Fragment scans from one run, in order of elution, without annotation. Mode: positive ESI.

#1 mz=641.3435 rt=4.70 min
511.191, 88; 512.194, 153
567.254, 57; 568.257, 143
623.315, 53; 624.320, 1000
641.347, 183

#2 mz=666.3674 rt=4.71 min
509.185, 102; 565.248, 86
621.311, 926; 666.368, 1000

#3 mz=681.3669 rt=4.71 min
223.052, 64; 271.206, 76
279.115, 87; 335.178, 127
453.123, 140; 509.185, 393
565.249, 424; 621.310, 1000
681.374, 86

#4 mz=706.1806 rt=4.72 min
86.098, 363; 357.075, 372
358.073, 177; 372.099, 145
373.100, 253; 375.085, 145
397.060, 149; 429.096, 78
431.086, 194; 433.089, 117
449.124, 119; 449.143, 119
453.114, 239; 509.198, 486
565.264, 223; 621.310, 490
645.280, 238; 645.303, 262
645.327, 95; 646.302, 1000
655.132, 144; 671.172, 146

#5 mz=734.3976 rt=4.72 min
114.066, 59; 114.092, 63
184.071, 34; 279.123, 26
509.191, 86; 565.252, 47
621.312, 642; 717.512, 35
734.389, 1000

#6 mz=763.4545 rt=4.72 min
143.118, 571; 143.154, 906
184.073, 61; 621.297, 86
621.317, 53; 643.290, 105
703.303, 1000; 719.318, 47
721.316, 94

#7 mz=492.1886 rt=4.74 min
102.130, 46; 226.988, 68
321.031, 134; 359.083, 194
377.092, 410; 415.144, 780
419.103, 108; 433.159, 157
475.170, 1000; 475.279, 42
475.299, 53; 492.196, 176

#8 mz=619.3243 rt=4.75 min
431.138, 1000

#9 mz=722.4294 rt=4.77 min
102.129, 394; 509.187, 18
621.311, 278; 722.428, 1000

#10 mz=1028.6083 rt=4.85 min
391.284, 133; 565.250, 77
621.310, 1000; 638.337, 323
1028.620, 210

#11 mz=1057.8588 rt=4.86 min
175.133, 31; 666.368, 31
708.408, 44; 773.556, 773
1040.816, 202; 1057.844, 1000

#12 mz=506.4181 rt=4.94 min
88.114, 814; 116.110, 47
116.143, 103; 489.391, 33
506.422, 1000

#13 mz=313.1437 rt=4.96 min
65.041, 72; 91.056, 797
149.024, 1000; 205.090, 383
239.068, 146; 313.146, 559

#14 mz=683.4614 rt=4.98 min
59.063, 77; 413.254, 22
510.194, 24; 511.187, 16
545.316, 33; 610.274, 53
622.297, 27; 623.303, 74
623.328, 182; 666.328, 46
666.352, 37; 683.467, 1000

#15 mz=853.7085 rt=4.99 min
175.131, 68; 233.174, 72
291.220, 46; 541.394, 1000
576.506, 103; 836.686, 287
853.703, 743

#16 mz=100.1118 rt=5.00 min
53.043, 51; 55.057, 1000
83.087, 810; 100.114, 925

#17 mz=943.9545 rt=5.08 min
133.085, 37; 177.111, 28
233.169, 29; 309.279, 448
310.281, 116; 331.179, 30
415.253, 39; 419.229, 52
551.295, 25; 600.430, 26
697.520, 35; 827.544, 24
881.856, 25; 882.489, 31
912.680, 25; 932.606, 40
937.945, 89; 938.258, 26
938.288, 166; 938.618, 87
941.273, 32; 943.961, 1000

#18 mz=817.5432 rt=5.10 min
163.111, 67; 219.174, 187
364.184, 33; 470.225, 58
576.273, 173; 582.362, 36
632.334, 280; 688.391, 805
744.461, 190; 800.514, 114
817.545, 1000

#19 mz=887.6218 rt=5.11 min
88.114, 49; 491.284, 47
603.409, 1000; 870.667, 548

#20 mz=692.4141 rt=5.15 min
88.114, 1000; 413.255, 395
634.470, 196; 634.497, 98

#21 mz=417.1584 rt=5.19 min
57.073, 26; 59.063, 13
147.116, 125; 148.900, 21
215.144, 76; 271.196, 57
361.090, 98; 361.101, 164
400.342, 155; 417.161, 1000

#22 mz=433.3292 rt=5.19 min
57.075, 27; 71.088, 91
71.098, 20; 85.102, 96
119.088, 93; 120.095, 17
127.150, 67; 141.163, 85
149.022, 321; 223.053, 48
224.102, 36; 275.169, 86
289.182, 203; 307.190, 42
350.209, 30; 350.985, 15
381.261, 47; 416.209, 130
416.237, 49; 416.292, 49
433.325, 1000

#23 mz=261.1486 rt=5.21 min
82.999, 143; 88.113, 74
98.980, 813; 99.977, 235
114.062, 84; 139.011, 185
140.001, 278; 140.960, 186
141.001, 279; 141.038, 499
201.067, 1000; 201.095, 167
219.096, 116

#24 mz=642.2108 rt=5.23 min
237.081, 201; 266.992, 136
267.010, 118; 281.053, 156
297.081, 46; 309.275, 102
331.134, 127; 341.021, 150
355.070, 1000; 371.106, 583
387.191, 79; 445.121, 204
577.117, 65; 593.138, 148
593.176, 135; 607.152, 66
607.186, 44; 625.392, 148
625.438, 134; 642.207, 930

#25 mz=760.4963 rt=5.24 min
184.073, 458; 185.076, 72
575.504, 41; 700.477, 79
701.563, 124; 702.502, 40
702.559, 1000; 723.531, 41

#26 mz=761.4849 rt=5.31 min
184.072, 98; 219.174, 1000
576.278, 60; 632.332, 421
688.396, 431; 744.456, 314
761.489, 844

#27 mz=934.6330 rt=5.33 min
309.281, 29; 415.180, 43
471.239, 65; 527.291, 54
527.309, 53; 581.232, 33
619.279, 18; 637.305, 31
637.327, 23; 675.328, 59
675.362, 31; 693.351, 147
731.414, 23; 731.444, 23
749.418, 211; 749.469, 20
805.491, 65; 874.418, 21
874.491, 16; 874.539, 27
903.487, 22; 934.641, 1000

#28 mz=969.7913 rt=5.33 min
117.091, 39; 175.132, 54
233.177, 42; 291.216, 53
465.336, 53; 657.479, 930
952.763, 243; 969.786, 1000

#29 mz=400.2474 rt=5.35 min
88.113, 248; 339.971, 41
340.357, 1000; 370.256, 74
400.249, 243

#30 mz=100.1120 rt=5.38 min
55.057, 1000; 83.087, 713
100.115, 826

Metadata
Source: Rattus norvegicus
Study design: Plasma metabolomics of rats selected for high or low response to training (HRT, LRT) or high or low intrinsic running capacity (HCR, LCR). Aged rats were trained or left untrained, and young, mature and old animals were compared.
Treatment: untrained control
Time: 4 week of age
Material: plasma
Method: RP LC-QTOF
Strain: low capacity runner (LCR)
Sex: Male
Title: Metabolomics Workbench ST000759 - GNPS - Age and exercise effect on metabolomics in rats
